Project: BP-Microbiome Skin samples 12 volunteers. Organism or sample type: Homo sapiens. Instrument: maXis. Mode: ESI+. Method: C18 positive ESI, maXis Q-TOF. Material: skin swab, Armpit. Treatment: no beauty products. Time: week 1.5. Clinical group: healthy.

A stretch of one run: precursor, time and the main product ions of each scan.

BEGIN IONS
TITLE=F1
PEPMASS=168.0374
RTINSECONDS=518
82.946 31
151.016 100
END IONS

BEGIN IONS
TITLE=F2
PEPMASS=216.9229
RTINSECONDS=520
80.947 100
153.928 27
199.094 30
END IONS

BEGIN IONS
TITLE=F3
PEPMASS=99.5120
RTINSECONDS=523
98.006 29
99.515 100
END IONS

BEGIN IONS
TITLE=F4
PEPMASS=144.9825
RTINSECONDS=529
118.064 30
121.967 100
131.963 63
144.981 63
END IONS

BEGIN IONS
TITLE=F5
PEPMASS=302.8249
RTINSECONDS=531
90.971 50
113.059 39
162.903 100
180.920 50
181.089 46
185.887 39
190.022 46
227.106 28
242.846 54
243.879 48
246.900 39
251.912 54
252.911 26
253.911 34
261.896 62
279.908 78
280.904 41
END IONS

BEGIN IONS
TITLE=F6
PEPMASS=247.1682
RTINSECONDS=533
107.969 35
124.090 100
149.093 29
178.995 31
206.140 47
227.883 39
227.949 72
247.165 30
END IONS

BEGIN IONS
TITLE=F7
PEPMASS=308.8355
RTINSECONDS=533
80.945 100
113.129 61
157.097 39
158.968 50
174.933 69
220.879 84
238.910 69
242.856 54
266.890 54
277.867 78
282.837 77
287.870 65
290.826 63
END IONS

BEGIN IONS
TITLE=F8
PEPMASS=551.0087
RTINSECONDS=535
90.975 62
173.155 54
190.900 51
207.000 47
216.926 68
226.834 39
226.944 66
236.956 62
239.122 46
241.071 42
247.897 72
251.113 62
260.890 61
269.935 47
296.330 39
329.194 63
334.932 47
335.897 45
352.813 100
356.865 50
384.178 29
413.929 33
420.785 49
484.688 41
489.857 64
502.669 53
509.421 58
514.400 70
520.832 45
524.663 43
527.984 57
537.007 62
538.016 46
538.422 79
540.486 50
548.613 78
END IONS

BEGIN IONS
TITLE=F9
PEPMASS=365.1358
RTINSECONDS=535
89.061 64
163.906 30
199.964 39
229.010 27
234.926 32
250.886 35
253.864 36
278.816 21
297.197 34
318.760 30
337.900 20
363.191 43
365.140 100
END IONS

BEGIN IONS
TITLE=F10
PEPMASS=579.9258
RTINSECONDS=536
114.976 83
115.112 79
117.092 53
133.088 51
173.155 75
184.891 51
185.887 51
197.110 70
214.095 91
231.196 100
243.935 82
249.207 55
251.034 70
269.719 93
278.719 71
301.227 76
311.294 71
313.202 49
328.257 71
340.125 84
344.757 68
387.267 46
404.751 51
410.780 47
415.289 89
422.724 47
436.730 61
456.848 49
482.773 67
485.826 58
487.319 89
560.508 50
571.428 58
571.908 64
577.433 86
579.918 93
END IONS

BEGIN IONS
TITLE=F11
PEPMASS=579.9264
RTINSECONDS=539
81.031 44
99.081 37
101.096 30
107.971 52
115.112 100
117.096 40
173.152 37
185.129 33
199.133 29
214.155 44
216.926 34
226.951 39
231.193 37
231.204 34
255.177 41
272.200 41
282.817 39
330.238 46
344.776 35
347.802 32
348.744 34
352.803 39
360.790 44
403.361 32
414.687 30
430.695 34
443.860 31
465.194 39
467.740 32
483.372 37
535.636 29
540.477 30
562.422 31
571.415 37
577.452 81
578.393 34
END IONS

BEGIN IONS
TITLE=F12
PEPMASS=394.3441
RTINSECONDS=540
80.945 14
90.975 14
90.996 4
141.025 13
149.030 19
158.965 32
175.820 6
184.891 17
195.114 15
196.126 13
201.130 13
226.954 17
235.136 14
250.159 13
250.965 16
251.166 13
283.268 12
308.244 11
322.251 26
323.091 19
323.270 19
331.174 18
346.802 7
353.849 12
354.182 18
367.188 18
377.332 18
380.312 18
394.347 100
END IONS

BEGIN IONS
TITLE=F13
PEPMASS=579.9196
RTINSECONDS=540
81.035 33
101.060 37
101.096 100
115.115 45
117.090 79
159.006 47
182.891 32
189.086 40
190.897 34
231.087 56
240.008 42
249.025 50
252.871 44
292.221 32
301.220 68
325.239 48
328.848 30
331.217 46
342.877 40
372.241 39
401.172 42
410.749 32
413.271 33
420.801 44
443.316 47
446.801 34
454.786 38
461.757 38
500.665 29
531.920 33
553.663 33
571.428 42
577.418 38
579.919 41
END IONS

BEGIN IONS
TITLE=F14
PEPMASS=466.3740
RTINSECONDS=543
85.098 56
90.988 50
133.090 75
138.148 54
160.912 51
182.891 47
184.893 100
227.963 68
239.164 89
258.886 58
271.262 82
284.276 75
284.799 43
286.246 47
299.287 57
306.897 63
313.149 74
326.271 68
332.807 22
339.191 75
345.118 32
352.794 56
353.321 17
376.752 46
398.837 36
398.893 64
411.320 46
421.282 69
421.353 50
444.726 69
450.387 50
458.043 61
459.000 42
464.327 38
466.368 81
END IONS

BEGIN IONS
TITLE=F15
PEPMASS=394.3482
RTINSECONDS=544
90.988 27
107.969 22
158.966 22
168.032 7
184.889 26
236.137 27
251.166 47
301.206 16
316.818 20
322.256 29
323.230 23
323.259 26
323.338 10
324.107 17
339.862 16
350.956 22
351.798 7
367.195 23
367.362 3
371.799 16
372.202 17
375.319 13
390.222 16
394.346 100
END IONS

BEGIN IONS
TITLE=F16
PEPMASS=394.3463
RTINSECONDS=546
109.064 27
151.007 19
158.961 27
184.886 28
210.911 24
224.978 23
226.947 23
233.134 28
236.137 22
255.060 20
278.822 18
281.214 22
282.823 15
299.927 17
314.209 26
322.241 6
322.266 13
323.262 30
355.814 10
375.311 18
377.332 21
394.346 100
END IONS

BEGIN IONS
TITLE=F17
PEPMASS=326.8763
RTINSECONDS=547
107.967 41
108.986 30
158.962 100
162.918 41
208.912 31
215.888 28
230.863 40
237.811 32
243.893 50
261.897 49
279.914 69
280.827 22
286.900 33
308.104 10
325.081 25
325.317 31
END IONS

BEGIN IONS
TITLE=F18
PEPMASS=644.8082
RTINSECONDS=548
90.981 48
125.033 51
135.005 50
159.116 38
173.158 43
174.161 44
175.138 100
177.109 37
184.890 45
213.935 38
214.168 62
220.826 61
226.137 43
226.953 50
235.194 39
243.181 73
244.846 41
272.850 41
284.212 52
295.079 39
314.248 40
342.770 46
347.783 40
353.800 46
383.380 39
395.012 44
415.784 44
473.713 43
479.751 38
488.782 43
507.758 37
527.070 50
579.421 51
601.320 43
604.522 42
642.509 49
END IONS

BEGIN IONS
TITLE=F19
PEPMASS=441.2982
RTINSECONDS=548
90.979 42
137.134 41
152.035 40
161.134 35
184.890 58
190.908 29
243.938 17
262.897 32
279.207 33
285.182 42
290.297 36
293.878 45
300.806 35
302.823 48
317.002 24
324.805 33
347.790 30
348.944 18
370.880 35
375.103 41
387.106 47
426.304 24
441.302 100
END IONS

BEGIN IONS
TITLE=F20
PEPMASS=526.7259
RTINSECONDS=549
126.082 50
133.085 34
142.939 34
184.887 87
190.903 100
191.898 54
208.903 34
210.143 50
226.918 31
247.087 54
252.826 24
253.880 24
258.791 20
263.894 32
290.829 38
306.832 11
383.758 9
388.837 47
395.008 20
402.826 58
459.333 41
460.271 20
482.685 31
483.778 35
485.380 44
494.890 20
509.402 65
510.391 9
524.420 46
525.164 18
END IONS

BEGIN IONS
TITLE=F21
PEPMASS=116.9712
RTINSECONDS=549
114.957 100
END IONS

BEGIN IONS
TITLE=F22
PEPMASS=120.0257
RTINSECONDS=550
99.964 74
110.015 17
111.020 100
118.023 78
END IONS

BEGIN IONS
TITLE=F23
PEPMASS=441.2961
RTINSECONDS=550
101.092 23
107.969 15
135.120 18
171.995 20
173.150 18
185.890 15
190.902 25
202.896 17
216.920 15
226.949 23
238.910 17
263.136 6
265.839 14
285.820 14
306.898 20
315.154 42
315.828 23
324.806 19
332.807 18
357.323 16
364.795 12
392.771 5
403.680 8
431.813 17
437.404 15
438.531 5
441.302 100
END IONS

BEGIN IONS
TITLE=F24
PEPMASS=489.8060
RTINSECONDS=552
82.944 46
107.967 40
120.001 44
158.968 39
185.885 40
190.924 40
216.923 36
224.895 48
239.109 50
273.793 42
280.871 37
283.184 52
284.816 48
291.874 39
305.162 39
306.177 62
314.812 34
318.807 57
318.970 38
327.314 46
330.808 37
351.940 34
352.796 80
352.899 54
381.025 44
381.798 33
442.759 42
444.714 35
445.809 40
446.158 53
446.725 48
457.308 53
482.790 49
487.350 64
487.813 39
489.812 100
END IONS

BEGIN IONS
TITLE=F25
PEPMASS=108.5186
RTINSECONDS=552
99.454 36
108.517 100
END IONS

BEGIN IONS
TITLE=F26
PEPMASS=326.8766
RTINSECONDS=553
90.977 100
116.969 66
150.880 50
158.968 51
177.829 58
185.893 33
196.859 15
210.873 42
228.886 60
233.900 34
235.889 37
245.876 45
250.014 28
253.908 28
256.884 59
261.899 23
263.891 35
269.188 45
279.910 48
280.997 35
281.891 40
282.279 28
284.820 44
284.853 64
284.918 51
END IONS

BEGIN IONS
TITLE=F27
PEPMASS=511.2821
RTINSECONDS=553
87.089 34
99.040 14
133.081 48
135.155 8
136.962 42
142.939 100
144.938 28
160.950 30
184.884 30
189.162 23
216.926 15
224.156 29
242.846 24
263.914 18
282.837 16
291.216 18
295.896 21
305.937 27
306.894 19
308.893 13
330.899 12
336.790 29
342.767 20
344.303 26
344.761 14
360.385 32
420.895 21
437.234 13
441.287 26
442.721 9
443.788 19
452.762 21
479.411 28
490.812 24
495.386 21
508.453 22
END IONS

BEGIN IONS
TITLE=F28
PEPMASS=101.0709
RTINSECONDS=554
98.949 86
101.067 100
END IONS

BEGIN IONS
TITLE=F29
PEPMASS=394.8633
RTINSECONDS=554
90.981 53
158.964 56
159.965 40
162.905 60
182.899 39
190.019 71
190.900 41
196.132 37
217.034 61
226.955 100
227.955 54
235.139 43
252.877 45
300.913 55
350.301 45
351.183 42
359.928 30
377.332 46
377.428 19
377.838 14
380.156 11
393.354 53
END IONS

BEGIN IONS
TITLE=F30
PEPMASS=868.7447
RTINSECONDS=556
97.101 41
111.121 30
117.096 40
132.989 27
140.066 27
168.037 33
179.024 36
211.040 33
226.953 27
252.873 31
253.278 30
261.127 30
284.836 24
329.252 46
346.783 31
348.896 32
369.342 27
370.382 30
374.780 29
380.757 25
443.294 36
446.729 27
452.808 26
460.873 31
504.002 26
505.315 39
522.522 28
522.557 29
542.521 39
543.726 27
587.396 26
608.581 25
664.613 28
708.466 28
841.910 34
868.737 100
END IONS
